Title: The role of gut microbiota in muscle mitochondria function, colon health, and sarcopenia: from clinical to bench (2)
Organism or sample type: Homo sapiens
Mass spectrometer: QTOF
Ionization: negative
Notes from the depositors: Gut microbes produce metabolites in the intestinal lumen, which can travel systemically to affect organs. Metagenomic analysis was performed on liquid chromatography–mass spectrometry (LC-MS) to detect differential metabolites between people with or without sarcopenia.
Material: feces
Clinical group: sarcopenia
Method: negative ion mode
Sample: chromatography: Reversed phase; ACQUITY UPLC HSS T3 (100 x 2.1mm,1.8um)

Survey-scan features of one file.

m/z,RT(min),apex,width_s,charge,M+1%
165.092,3.87,4.4e3,3,-,-
123.082,3.87,3.9e3,3,-,-
245.058,3.87,3.0e3,3,-,-
191.071,3.87,2.8e3,3,-,-
441.152,3.87,2.4e3,3,1,24
373.917,3.87,2.2e3,4,-,-
361.222,3.87,1.9e3,5,1,19
369.923,3.88,9.4e3,4,1,12
231.064,3.88,2.3e3,4,-,-
287.056,3.90,3.0e3,5,1,16
289.071,3.91,2.4e3,4,1,18
360.156,3.92,5.9e3,3,1,20
285.170,3.92,2.1e3,3,-,-
355.049,3.94,1.8e4,3,1,13
402.155,3.94,5.5e3,4,1,25
165.056,3.94,4.0e3,3,1,13
219.846,3.98,2.7e3,9,-,-
98.067,4.00,8.2e4,3,1,4
156.072,4.00,3.3e4,3,1,8
112.082,4.00,5.6e3,3,1,9
323.161,4.00,3.9e3,3,1,16
97.060,4.01,2.5e3,4,-,-
221.843,4.01,1.7e3,9,-,-
546.187,4.02,2.2e3,3,1,35
392.098,4.03,2.2e4,3,1,14
329.103,4.03,1.7e4,3,1,15
365.079,4.03,4.7e3,3,1,17
232.059,4.03,1.7e3,8,2,31
360.156,4.04,2.9e3,3,1,22
158.061,4.07,1.0e4,3,1,11
220.061,4.07,9.3e3,3,1,8
144.045,4.07,4.2e3,4,1,10
328.931,4.07,3.0e3,4,1,15
409.140,4.07,2.5e3,2,1,25
128.051,4.07,2.3e3,4,-,-
204.067,4.08,1.5e5,3,1,7
116.050,4.08,2.4e3,3,-,-
186.056,4.08,1.8e3,3,-,-
125.874,4.09,1.7e3,5,-,-
335.160,4.10,2.0e3,7,1,19
101.061,4.12,1.3e5,3,1,3
327.087,4.16,3.3e4,3,1,14
291.126,4.16,3.0e3,3,1,17
289.165,4.16,2.2e3,3,-,-
301.144,4.22,2.8e3,3,1,27
471.187,4.23,2.5e3,3,1,22
141.868,4.23,2.3e3,19,-,-
101.061,4.27,2.0e5,3,1,3
315.124,4.28,4.2e4,3,1,13
378.119,4.28,5.3e3,3,1,16
165.041,4.28,3.0e3,3,1,15
385.168,4.30,3.2e3,3,1,18
453.144,4.31,5.7e3,3,1,23
186.114,4.31,2.0e3,3,-,-
165.072,4.33,1.3e4,3,1,8
121.082,4.33,1.3e4,3,1,7
229.061,4.35,2.1e3,3,-,-
235.000,4.41,2.2e4,3,1,9
278.990,4.41,1.3e4,3,1,12
174.997,4.41,4.0e3,3,-,-
150.002,4.41,1.7e3,3,-,-
187.098,4.41,4.2e4,2,1,6
245.139,4.41,4.5e3,3,1,12
125.097,4.41,3.8e3,2,-,-
343.212,4.41,1.9e3,6,1,20
337.176,4.44,5.6e3,3,1,14
261.161,4.45,5.4e3,3,1,14
329.102,4.45,5.2e3,3,1,18
285.113,4.45,3.9e3,3,1,17
305.150,4.45,2.4e3,3,1,16
487.236,4.46,2.8e3,3,1,23
235.139,4.49,4.1e3,3,1,17
217.003,4.50,1.7e3,28,-,-
312.145,4.51,1.0e4,6,1,15
337.176,4.52,3.0e3,3,1,21
305.150,4.52,2.3e3,3,1,17
212.129,4.52,2.2e3,6,-,-
261.161,4.53,3.4e3,3,1,16
269.045,4.54,1.9e3,6,1,20
319.190,4.55,1.8e3,3,-,-
255.822,4.56,2.1e3,35,-,-
389.123,4.57,2.9e3,3,1,22
199.805,4.57,2.9e3,36,-,-
293.102,4.57,1.8e3,2,-,-
329.102,4.60,5.3e3,3,1,22
159.102,4.60,3.4e3,23,1,13
384.177,4.60,3.2e3,6,-,-
91.056,4.61,2.2e5,3,1,4
453.144,4.61,2.8e4,3,1,18
321.181,4.61,1.1e4,5,1,15
457.233,4.61,6.6e3,3,1,23
357.158,4.61,4.4e3,6,1,19
293.079,4.61,4.2e3,3,1,19
297.883,4.61,1.8e3,3,-,-
317.150,4.61,7.6e3,3,1,18
135.046,4.61,5.1e3,3,1,10
295.887,4.61,1.9e3,4,-,-
220.023,4.61,1.7e3,4,-,-
257.819,4.62,2.5e3,32,-,-
219.845,4.63,3.8e3,35,-,-
349.176,4.64,1.9e3,6,1,25
221.843,4.65,2.2e3,35,-,-
197.808,4.66,5.4e3,35,-,-
195.811,4.66,4.6e3,35,-,-
160.842,4.66,4.4e3,36,-,-
162.839,4.66,3.8e3,36,-,-
130.066,4.67,9.1e3,3,1,10
144.045,4.67,2.6e3,3,-,-
174.056,4.67,2.5e3,2,-,-
389.124,4.68,4.7e3,3,1,22
375.201,4.68,2.2e3,4,1,17
297.097,4.70,2.5e3,3,-,-
691.300,4.72,9.3e3,4,1,29
283.118,4.72,4.1e3,5,1,16
591.317,4.72,3.3e3,5,1,39
549.343,4.72,1.9e3,5,1,33
593.335,4.73,3.0e5,5,1,31
656.329,4.73,5.3e4,4,1,26
243.124,4.73,1.0e4,3,1,11
629.309,4.73,4.6e3,5,1,37
199.098,4.75,6.8e3,3,1,9
317.150,4.75,2.4e3,3,1,22
155.108,4.75,2.4e3,4,-,-
623.343,4.77,3.6e3,6,1,34
453.144,4.80,7.0e3,3,1,22
516.139,4.80,2.7e3,3,1,26
319.166,4.80,3.7e4,3,1,12
382.161,4.80,7.4e3,3,1,20
259.181,4.81,2.3e3,4,1,17
363.181,4.82,1.0e4,3,1,21
470.229,4.85,3.5e3,3,1,28
376.103,4.85,4.2e4,4,1,13
313.108,4.85,2.1e4,4,1,15
349.084,4.85,8.1e3,4,1,15
473.948,4.85,1.7e3,5,1,24
358.093,4.87,1.8e3,5,1,24
451.128,4.89,1.1e4,3,1,20
465.107,4.90,2.1e3,3,1,30
437.150,4.94,3.2e5,3,1,18
500.145,4.94,5.2e4,3,1,16
875.305,4.94,2.1e4,2,1,38
535.116,4.94,3.2e3,3,1,28
173.049,4.94,2.2e3,5,-,-
522.126,4.94,2.0e3,3,1,23
551.141,4.94,1.8e3,3,1,31
472.244,4.96,2.2e3,3,1,28
385.169,4.97,2.4e4,3,1,16
201.113,4.97,1.9e4,6,1,9
451.129,4.98,5.0e4,3,1,17
407.138,4.98,3.7e3,3,1,20
413.200,4.99,2.2e3,4,1,23
435.133,5.02,3.0e3,3,1,22
355.222,5.05,1.8e3,8,1,19
193.088,5.07,1.9e5,3,1,7
383.153,5.07,1.9e3,4,1,26
387.181,5.08,5.3e3,2,1,24
353.928,5.08,3.4e3,3,1,15
215.069,5.08,1.7e3,3,-,-
673.343,5.10,1.8e3,7,-,-
376.103,5.12,1.4e4,3,1,14
313.108,5.12,1.1e4,3,1,15
349.084,5.12,3.0e3,3,1,21
160.842,5.13,4.8e3,34,-,-
358.093,5.13,2.0e3,4,1,30
359.170,5.13,1.7e3,4,-,-
305.081,5.15,2.2e4,3,1,7
162.839,5.15,4.1e3,80,-,-
329.102,5.15,2.6e3,3,1,19
219.845,5.16,3.8e3,40,-,-
221.843,5.19,2.3e3,39,-,-
213.092,5.20,4.1e3,3,1,20
657.347,5.20,2.8e3,3,1,35
217.003,5.20,2.3e3,41,-,-
435.133,5.25,3.3e3,3,1,25
255.822,5.25,2.6e3,44,-,-
437.146,5.27,2.8e3,4,-,-
385.183,5.28,3.0e3,4,1,19
303.171,5.29,2.1e3,3,-,-
188.072,5.29,1.7e3,3,-,-
373.186,5.30,3.9e3,4,1,16
115.077,5.32,7.8e4,3,1,4
393.194,5.32,3.5e3,4,-,-
313.165,5.33,1.7e3,8,1,16
321.110,5.34,2.7e3,3,1,21
234.038,5.34,2.1e3,4,-,-
149.061,5.35,5.4e5,3,1,6
657.348,5.35,3.1e3,3,1,37
231.063,5.35,2.3e3,5,-,-
173.118,5.36,5.2e3,26,1,10
445.189,5.37,2.5e3,3,1,26
273.077,5.38,1.7e4,3,1,11
171.103,5.39,1.9e3,34,-,-
343.212,5.41,6.0e3,3,1,17
331.121,5.43,2.4e3,4,1,17
675.302,5.46,5.5e3,3,1,32
251.129,5.48,1.8e3,2,-,-
285.113,5.50,2.1e3,3,1,25
437.150,5.51,3.9e5,3,1,21
500.145,5.51,1.2e5,3,1,18
875.306,5.51,6.5e4,2,1,39
